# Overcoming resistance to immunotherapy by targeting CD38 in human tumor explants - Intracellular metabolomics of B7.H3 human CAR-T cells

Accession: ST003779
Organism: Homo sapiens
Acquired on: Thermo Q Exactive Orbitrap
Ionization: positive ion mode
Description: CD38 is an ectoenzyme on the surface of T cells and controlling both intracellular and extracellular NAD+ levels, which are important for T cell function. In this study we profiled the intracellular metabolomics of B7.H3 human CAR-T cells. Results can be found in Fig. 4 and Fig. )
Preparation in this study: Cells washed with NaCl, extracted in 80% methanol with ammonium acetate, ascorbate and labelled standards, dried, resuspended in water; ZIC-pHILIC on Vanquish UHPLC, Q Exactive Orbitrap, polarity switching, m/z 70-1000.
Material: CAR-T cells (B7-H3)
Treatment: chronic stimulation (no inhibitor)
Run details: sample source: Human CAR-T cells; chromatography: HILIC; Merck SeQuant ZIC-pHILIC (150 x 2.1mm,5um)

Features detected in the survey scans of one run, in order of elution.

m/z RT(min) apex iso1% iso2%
280.129 2.04 1.1e6 - -
237.170 2.04 7.8e5 - -
366.148 2.04 6.9e5 - -
123.081 2.04 4.1e5 - -
274.202 2.04 2.7e5 - -
230.248 2.05 9.4e5 - -
313.130 2.05 5.1e5 - -
360.061 2.05 5.1e5 - -
209.092 2.05 4.3e5 - -
314.161 2.05 3.3e5 - -
213.160 2.05 2.6e5 - -
306.109 2.05 2.4e5 - -
432.281 2.07 2.2e6 21 -
252.098 2.07 1.9e6 11 -
222.124 2.07 8.9e5 - -
183.102 2.07 5.7e5 - -
211.072 2.07 4.8e5 - -
290.269 2.07 4.0e5 - -
253.144 2.07 3.5e5 - -
165.091 2.07 2.6e5 - -
301.285 2.07 2.5e5 - -
123.117 2.07 2.4e5 - -
242.175 2.07 2.3e5 - -
266.173 2.09 6.1e5 - -
198.186 2.09 5.6e5 - -
351.101 2.09 4.7e5 - -
268.093 2.09 4.3e5 - -
371.228 2.09 3.3e5 - -
234.087 2.09 3.1e5 - -
269.186 2.09 3.0e5 - -
285.135 2.09 2.9e5 - -
186.149 2.09 2.5e5 - -
113.071 2.11 2.2e6 - -
156.077 2.11 2.1e6 - -
126.066 2.11 2.1e6 - -
155.093 2.11 2.1e6 - -
130.098 2.11 2.0e6 - -
145.097 2.11 2.0e6 - -
111.092 2.11 1.9e6 - -
128.082 2.11 1.9e6 - -
